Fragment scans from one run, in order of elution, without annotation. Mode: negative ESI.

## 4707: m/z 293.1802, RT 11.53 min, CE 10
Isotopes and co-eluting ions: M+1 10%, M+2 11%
148.0497[13]
249.1154[69]
293.1822[100]

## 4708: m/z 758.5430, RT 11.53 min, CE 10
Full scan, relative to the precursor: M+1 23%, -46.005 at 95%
249.1858[15]
532.4686[18]
532.4813[23]
625.2961[55]
627.5277[100]
628.5151[20]
629.5348[25]
712.5339[86]
712.5573[18]
713.5439[83]
758.5362[28]

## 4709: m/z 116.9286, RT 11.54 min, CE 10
99.9261[100]
101.9259[27]
116.9287[76]

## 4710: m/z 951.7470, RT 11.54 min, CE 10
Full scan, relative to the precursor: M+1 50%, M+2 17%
255.2306[26]
738.3665[19]
755.7084[42]
763.7339[59]
823.0640[36]
835.7811[36]
852.0894[47]
887.7365[100]
889.9827[43]

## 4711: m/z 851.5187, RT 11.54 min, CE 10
459.4479[22]
615.2693[8]
833.5110[100]
834.5027[38]
834.5197[29]
834.5615[8]
835.5137[48]
836.1671[10]
851.5186[62]

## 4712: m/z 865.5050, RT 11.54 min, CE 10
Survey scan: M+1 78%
864.6682[30]
865.0475[100]
865.4957[60]
865.5281[23]
865.5588[15]
865.5813[31]

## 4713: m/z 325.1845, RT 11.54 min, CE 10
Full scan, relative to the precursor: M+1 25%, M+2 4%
119.0505[9]
155.0186[13]
171.1042[15]
183.0101[34]
184.0129[31]
185.0198[9]
300.0586[35]
325.1830[100]

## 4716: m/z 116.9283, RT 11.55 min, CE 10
66.0367[16]
97.1030[12]
99.9259[100]

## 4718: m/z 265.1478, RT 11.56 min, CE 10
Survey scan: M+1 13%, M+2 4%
96.9579[5]
172.0598[12]
265.1463[100]

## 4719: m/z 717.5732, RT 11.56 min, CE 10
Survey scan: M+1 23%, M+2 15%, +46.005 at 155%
148.9378[59]
309.2049[30]
391.9953[20]
441.9381[31]
553.4462[21]
584.6854[100]
627.5136[40]
627.5676[28]
628.5275[39]
631.3737[20]
644.3215[51]
649.3851[20]
675.2944[16]
701.5463[44]
717.5788[61]

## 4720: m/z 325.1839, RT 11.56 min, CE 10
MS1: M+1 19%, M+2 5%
170.9441[26]
171.1024[18]
183.0112[100]
196.8919[54]
227.0516[46]
266.9585[18]
299.0825[67]

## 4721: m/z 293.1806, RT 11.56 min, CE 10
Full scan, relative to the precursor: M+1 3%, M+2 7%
107.0381[48]
120.0568[57]
138.9095[29]
183.0105[100]
185.0812[32]
293.1790[97]

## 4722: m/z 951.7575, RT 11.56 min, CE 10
332.1936[25]
679.7839[20]
681.6644[16]
780.4994[55]
802.2401[17]
819.6434[33]
858.7342[36]
885.6111[42]
944.8493[16]
947.9531[14]
951.7479[100]

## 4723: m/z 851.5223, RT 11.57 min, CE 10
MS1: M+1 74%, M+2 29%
501.5630[36]
550.8173[27]
587.5617[16]
783.4376[20]
807.5280[23]
833.5075[76]
833.5215[58]
834.5216[23]
834.7147[13]
835.5159[100]
836.5018[16]
838.3050[16]
851.5154[38]

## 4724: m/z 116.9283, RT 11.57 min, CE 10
89.1945[22]
99.9254[100]
116.9258[61]

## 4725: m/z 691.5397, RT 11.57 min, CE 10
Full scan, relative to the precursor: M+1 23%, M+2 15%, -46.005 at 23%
108.0178[7]
537.1606[6]
645.5225[100]
645.5443[49]
646.5352[23]
646.5663[14]
647.5300[5]
648.4460[5]
648.5440[7]
648.5664[9]
648.8715[8]
652.2485[4]

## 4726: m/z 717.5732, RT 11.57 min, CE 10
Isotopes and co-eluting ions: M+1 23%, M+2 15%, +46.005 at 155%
564.8377[24]
586.7803[23]
612.7689[9]
627.5340[42]
628.5320[46]
628.5421[24]
629.5160[24]
645.5357[20]
646.5443[28]
673.5543[27]
710.6855[17]
717.5687[100]

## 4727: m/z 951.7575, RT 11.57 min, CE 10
112.0491[10]
362.7758[28]
428.9574[18]
450.1165[22]
650.7319[10]
717.6008[26]
799.7197[15]
951.7551[100]

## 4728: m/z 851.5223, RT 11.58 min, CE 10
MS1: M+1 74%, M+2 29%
255.2327[14]
305.1697[24]
319.9875[24]
488.3198[35]
612.2062[19]
635.7535[19]
730.1476[58]
740.2181[20]
804.8721[49]
833.5137[100]
833.5455[14]
833.5823[13]
834.4533[12]
834.5431[13]
835.5021[10]
835.5237[18]
835.5485[22]
851.5217[32]

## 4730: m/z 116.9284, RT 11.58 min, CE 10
57.0890[30]
58.0303[36]
72.0028[17]
84.8686[18]
86.9016[27]
99.9257[74]
111.0513[15]
111.1080[58]
116.9280[100]

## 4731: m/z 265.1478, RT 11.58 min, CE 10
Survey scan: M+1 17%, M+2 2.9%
96.9592[41]
265.1498[100]

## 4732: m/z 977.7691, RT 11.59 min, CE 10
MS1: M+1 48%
283.2658[21]
315.8956[21]
323.9484[23]
528.6230[10]
578.4353[35]
595.8599[13]
648.5497[9]
785.2410[23]
794.9115[20]
906.0016[17]
977.7673[100]

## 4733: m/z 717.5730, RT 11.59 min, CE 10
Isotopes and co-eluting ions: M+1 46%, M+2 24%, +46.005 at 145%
347.7777[30]
516.7223[25]
627.5190[43]
627.5308[44]
628.5152[40]
628.5343[22]
628.5588[25]
629.5154[19]
695.1649[34]
708.2507[41]
717.5790[100]

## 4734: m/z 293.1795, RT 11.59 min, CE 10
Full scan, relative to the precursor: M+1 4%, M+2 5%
144.9040[29]
183.0115[22]
199.8464[21]
253.0568[45]
293.1755[100]

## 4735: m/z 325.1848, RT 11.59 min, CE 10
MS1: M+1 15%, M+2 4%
183.0107[59]
183.0408[24]
185.0148[10]
197.0302[28]
198.9587[9]
325.1826[100]

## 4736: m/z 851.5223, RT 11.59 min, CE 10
275.8863[23]
288.7421[19]
296.8871[15]
496.2452[16]
517.3189[16]
697.7147[15]
729.3032[14]
828.8441[10]
833.3801[9]
833.5123[57]
833.5280[25]
834.5120[71]
834.5920[12]
835.5209[32]
836.5082[27]
836.5272[9]
837.3074[8]
851.5213[100]

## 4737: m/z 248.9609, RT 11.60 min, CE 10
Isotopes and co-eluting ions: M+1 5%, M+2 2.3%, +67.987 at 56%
163.0251[100]
164.0665[75]

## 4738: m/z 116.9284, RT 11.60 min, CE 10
99.9245[13]
100.9259[4]
116.9290[100]

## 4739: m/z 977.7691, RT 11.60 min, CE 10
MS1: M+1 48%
187.9083[100]
293.2119[30]
301.1740[17]
338.9100[70]
718.1823[17]
771.6324[21]
815.5179[19]
845.7219[19]
888.6893[44]

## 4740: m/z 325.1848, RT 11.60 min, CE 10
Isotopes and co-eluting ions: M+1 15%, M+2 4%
119.0529[4]
146.9241[8]
169.1254[5]
183.0108[24]
183.0170[9]
197.0243[7]
325.1823[100]

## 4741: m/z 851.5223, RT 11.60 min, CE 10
224.9991[19]
505.3531[58]
821.4371[41]
833.5101[99]
834.5178[69]
835.4994[42]
835.5237[43]
851.5164[100]

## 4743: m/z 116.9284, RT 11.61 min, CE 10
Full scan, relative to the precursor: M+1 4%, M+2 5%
76.9799[10]
82.0122[13]
88.9658[16]
89.9312[10]
90.0454[7]
91.8654[10]
99.9278[31]
107.9155[17]
116.9279[100]

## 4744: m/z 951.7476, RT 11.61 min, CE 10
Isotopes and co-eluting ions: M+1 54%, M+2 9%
359.2173[24]
503.3457[21]
847.5910[14]
859.6198[29]
883.2296[20]
905.1136[40]
948.7860[11]
951.7366[100]
951.7610[79]

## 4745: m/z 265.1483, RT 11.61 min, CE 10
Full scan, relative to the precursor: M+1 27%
136.0144[16]
215.9612[7]
265.1470[100]

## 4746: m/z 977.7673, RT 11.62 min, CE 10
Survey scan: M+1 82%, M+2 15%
233.1554[4]
339.2024[17]
435.1932[10]
488.2404[17]
665.3699[11]
732.8163[4]
742.0687[11]
769.2155[5]
774.3066[6]
798.7200[6]
828.1393[40]
863.8520[6]
875.6047[6]
880.9012[13]
892.6229[4]
934.7810[7]
977.7708[100]

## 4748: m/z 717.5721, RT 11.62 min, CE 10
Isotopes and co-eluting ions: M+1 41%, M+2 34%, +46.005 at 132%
248.9611[10]
386.9063[15]
497.8022[7]
520.7417[7]
535.3652[8]
570.4273[19]
581.0532[22]
627.5289[10]
627.9092[10]
628.5205[8]
702.5330[8]
717.5692[100]
717.5814[60]

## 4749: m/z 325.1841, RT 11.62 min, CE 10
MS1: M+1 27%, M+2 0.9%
183.0118[64]
199.0329[29]
278.2172[30]
325.1863[100]

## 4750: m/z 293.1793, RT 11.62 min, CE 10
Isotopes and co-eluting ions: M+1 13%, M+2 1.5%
96.9572[15]
171.0999[17]
185.0871[8]
293.1807[100]

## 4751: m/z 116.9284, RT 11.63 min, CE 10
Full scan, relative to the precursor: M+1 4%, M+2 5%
99.9258[41]
100.4693[8]
116.9269[100]

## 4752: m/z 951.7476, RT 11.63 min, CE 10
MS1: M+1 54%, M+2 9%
373.8712[7]
646.7661[12]
906.9197[10]
908.7607[13]
932.7061[11]
949.5053[7]
951.7476[100]

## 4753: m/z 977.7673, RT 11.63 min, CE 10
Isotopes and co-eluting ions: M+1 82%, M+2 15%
140.1145[7]
279.2297[18]
281.2466[34]
557.3527[23]
638.1865[13]
696.4675[13]
712.5226[16]
831.8677[6]
881.8596[23]
977.7631[100]

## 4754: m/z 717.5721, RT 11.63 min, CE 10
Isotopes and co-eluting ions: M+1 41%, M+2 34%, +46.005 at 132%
255.2321[13]
279.1272[14]
281.2497[13]
439.2139[33]
444.2431[12]
514.5109[26]
549.3409[18]
553.1249[24]
627.5178[26]
627.5369[13]
628.5260[15]
628.5588[52]
628.6031[13]
629.5230[24]
653.0164[13]
674.0778[21]
699.5624[12]
717.5749[100]

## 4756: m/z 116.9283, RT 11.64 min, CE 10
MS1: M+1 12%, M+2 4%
77.0733[12]
80.0457[9]
92.0806[31]
99.9255[32]
111.9123[11]
116.9298[100]

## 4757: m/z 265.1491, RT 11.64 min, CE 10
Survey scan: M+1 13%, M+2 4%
108.0243[23]
141.0915[41]
176.0686[27]
184.0596[26]
223.0649[19]
226.0483[30]
239.1386[54]
265.1454[100]

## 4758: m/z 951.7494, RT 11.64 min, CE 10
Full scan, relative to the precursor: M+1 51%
199.1690[23]
221.1026[10]
255.2320[18]
338.2891[20]
339.7880[8]
369.2096[10]
754.9888[15]
839.7926[8]
841.5054[14]
860.7659[10]
870.7020[9]
888.6613[8]
905.7765[9]
906.7651[7]
909.4792[19]
949.5533[9]
951.7486[100]

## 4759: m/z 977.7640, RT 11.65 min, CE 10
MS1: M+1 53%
222.1244[4]
311.2207[7]
329.1800[7]
484.2033[3]
486.0085[2]
817.1917[6]
881.0145[12]
932.7463[4]
977.7675[100]

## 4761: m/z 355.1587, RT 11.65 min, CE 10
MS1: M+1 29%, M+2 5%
116.9285[37]
221.1188[7]
247.1387[11]
284.1753[10]
299.0218[6]
309.1943[11]
312.1728[14]
315.2377[23]
321.8365[12]
355.1583[100]

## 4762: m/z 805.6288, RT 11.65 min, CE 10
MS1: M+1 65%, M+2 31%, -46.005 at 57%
180.9719[12]
219.0908[15]
223.1296[14]
532.7083[12]
563.2936[7]
615.2983[8]
627.5286[9]
628.5217[21]
628.5427[14]
630.5225[7]
647.4053[13]
759.6013[7]
759.6227[100]
760.6250[64]
760.6371[18]
761.6115[14]
761.6321[20]
805.6204[76]

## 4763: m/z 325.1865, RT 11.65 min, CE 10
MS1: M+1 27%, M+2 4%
148.9389[4]
184.0299[4]
192.9074[10]
239.0736[5]
248.2056[10]
279.9855[4]
282.2477[4]
325.1844[100]

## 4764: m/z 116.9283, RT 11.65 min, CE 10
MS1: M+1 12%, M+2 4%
99.9256[11]
109.2955[10]
116.9288[100]

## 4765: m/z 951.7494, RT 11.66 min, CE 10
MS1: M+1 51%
135.0816[18]
163.0832[21]
277.1767[10]
313.1758[22]
359.2229[14]
518.2316[10]
520.7427[12]
554.3170[12]
598.4297[34]
696.4959[29]
751.6636[11]
784.8016[20]
798.7114[11]
903.1005[11]
904.0660[20]
936.4345[18]
951.7418[100]
951.7620[35]

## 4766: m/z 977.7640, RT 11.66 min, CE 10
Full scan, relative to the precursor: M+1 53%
281.2477[5]
357.2442[21]
358.2070[12]
665.6616[8]
874.8835[12]
886.5775[8]
906.3438[17]
931.6851[5]
933.5891[10]
975.8008[12]
977.7623[100]

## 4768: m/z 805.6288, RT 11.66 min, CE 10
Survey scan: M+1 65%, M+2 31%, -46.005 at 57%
139.1147[59]
169.1205[49]
206.8994[19]
593.0721[19]
627.5190[57]
628.5346[71]
679.3821[29]
759.6092[17]
759.6529[29]
760.6251[85]
761.5398[14]
761.6156[28]
762.6110[35]
805.6207[100]

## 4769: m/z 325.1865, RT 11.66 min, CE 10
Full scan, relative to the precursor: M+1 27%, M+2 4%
55.0651[3]
119.0498[13]
147.0428[4]
151.0276[5]
183.0110[5]
184.0133[3]
251.0445[6]
253.0908[3]
299.2618[7]
325.1867[100]

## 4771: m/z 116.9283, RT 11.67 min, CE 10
62.9851[9]
69.9632[20]
73.0968[15]
78.0928[29]
99.9274[87]
100.9311[21]
116.9259[77]
116.9302[100]

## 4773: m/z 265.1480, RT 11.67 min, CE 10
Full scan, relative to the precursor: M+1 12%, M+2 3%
181.9801[16]
196.9410[18]
265.1462[100]

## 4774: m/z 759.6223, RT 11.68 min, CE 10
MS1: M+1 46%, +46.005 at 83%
436.1971[23]
531.3265[15]
617.7242[36]
627.5180[6]
628.5118[6]
628.5256[14]
628.5498[15]
645.5359[34]
667.4918[19]
677.4030[16]
693.4650[12]
712.5401[14]
717.5665[75]
759.6125[100]

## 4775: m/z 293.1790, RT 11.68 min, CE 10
183.0071[13]
185.0455[26]
192.0788[19]
273.0938[21]
275.8186[27]
293.1801[100]

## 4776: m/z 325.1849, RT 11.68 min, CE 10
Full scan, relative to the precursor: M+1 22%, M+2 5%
183.0108[42]
256.2402[10]
311.2307[6]
325.1846[100]

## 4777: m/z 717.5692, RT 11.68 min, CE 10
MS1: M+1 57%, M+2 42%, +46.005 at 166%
386.4222[13]
501.3391[10]
524.2104[15]
535.6975[10]
547.7047[9]
577.2503[18]
587.4277[13]
610.7604[28]
626.0743[10]
627.5244[100]
627.5450[21]
629.5240[10]
636.3640[13]
701.5419[39]
704.5392[12]
717.5750[71]

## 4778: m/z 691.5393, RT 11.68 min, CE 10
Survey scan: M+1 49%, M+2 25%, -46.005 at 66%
318.9177[13]
341.2306[6]
537.2183[10]
545.0751[4]
627.5345[12]
644.6420[5]
645.5341[100]
646.5311[27]
646.5496[17]
648.0132[18]
648.5275[10]
691.5297[31]
691.5447[19]

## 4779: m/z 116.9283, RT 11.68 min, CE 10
71.0658[100]
99.9257[68]
116.9267[94]

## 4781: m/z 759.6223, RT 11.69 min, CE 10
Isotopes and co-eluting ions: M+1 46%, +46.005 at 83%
153.0574[22]
238.8381[18]
426.8351[35]
552.4955[48]
553.1389[42]
562.2907[21]
569.1854[22]
627.5165[100]
629.5129[25]
710.0681[30]
712.5458[29]
713.5455[63]
713.5803[30]
714.5394[12]
714.5721[28]
717.5706[25]
717.5843[66]
759.6237[66]

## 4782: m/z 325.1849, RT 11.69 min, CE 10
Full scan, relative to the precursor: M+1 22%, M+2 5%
102.9350[24]
167.8577[8]
183.0083[9]
183.0161[22]
184.0156[20]
189.9349[12]
219.8302[9]
272.1143[10]
279.2367[13]
307.8258[22]
325.1843[100]

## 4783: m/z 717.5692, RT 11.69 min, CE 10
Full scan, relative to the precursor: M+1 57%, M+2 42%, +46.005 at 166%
281.2495[10]
476.6835[18]
540.5808[7]
627.5226[100]
628.5261[69]
629.5247[16]
634.7783[10]
709.3258[8]
717.5670[87]

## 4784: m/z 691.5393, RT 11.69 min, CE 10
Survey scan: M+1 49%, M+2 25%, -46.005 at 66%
306.2573[28]
409.1765[15]
410.3692[33]
490.1886[7]
602.0215[10]
627.5240[27]
629.4305[10]
645.2638[23]
645.5324[100]
645.5688[17]
645.8968[16]
646.5333[84]
646.5468[57]
647.5388[16]
647.5840[12]
648.5274[15]
648.5519[9]
691.5388[24]

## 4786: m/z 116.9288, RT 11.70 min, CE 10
73.9308[13]
76.0681[5]
86.9458[6]
87.1101[8]
99.9269[26]
100.9259[6]
116.9275[100]

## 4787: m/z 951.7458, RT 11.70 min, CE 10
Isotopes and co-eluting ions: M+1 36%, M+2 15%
176.0840[24]
208.8567[10]
255.2320[18]
383.2271[39]
396.1172[48]
456.2513[25]
512.2966[16]
647.7690[19]
696.0713[46]
718.0461[23]
815.1318[12]
817.6793[13]
819.3517[12]
843.3231[14]
909.5779[19]
935.6630[10]
951.7336[42]
951.7494[100]

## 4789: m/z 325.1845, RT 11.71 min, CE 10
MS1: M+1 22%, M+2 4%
73.0694[3]
125.0259[4]
149.1422[5]
170.0108[7]
183.0132[16]
191.1073[7]
225.0620[21]
325.1843[100]

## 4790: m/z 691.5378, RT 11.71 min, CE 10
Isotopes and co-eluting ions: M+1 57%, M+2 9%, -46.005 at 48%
255.2320[18]
281.2477[8]
298.1814[10]
309.2168[11]
370.9792[15]
482.1996[10]
517.5255[9]
608.8204[7]
627.5276[10]
628.5404[33]
645.5315[100]
645.5552[25]
646.5361[22]
647.5378[46]
677.4139[33]
691.5333[44]
691.5436[15]

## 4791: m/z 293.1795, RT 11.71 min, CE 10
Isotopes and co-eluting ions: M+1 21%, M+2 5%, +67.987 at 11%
96.9608[43]
267.0378[65]
293.1782[100]

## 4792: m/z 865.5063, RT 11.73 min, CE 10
283.2477[43]
366.3387[92]
527.1829[62]
731.5583[28]
821.2663[43]
821.7095[36]
863.2502[56]
865.5007[100]

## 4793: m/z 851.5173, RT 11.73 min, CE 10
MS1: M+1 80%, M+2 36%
245.0643[14]
248.9569[8]
259.1721[10]
281.2607[8]
588.4015[26]
637.1658[10]
689.5327[18]
750.9694[13]
768.4452[7]
833.5105[34]
834.5046[100]
835.4964[7]
837.4924[12]
851.5095[10]

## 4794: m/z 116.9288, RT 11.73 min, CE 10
90.0099[94]
99.9234[56]
116.9274[100]

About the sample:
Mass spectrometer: Waters SYNAPT G2-S
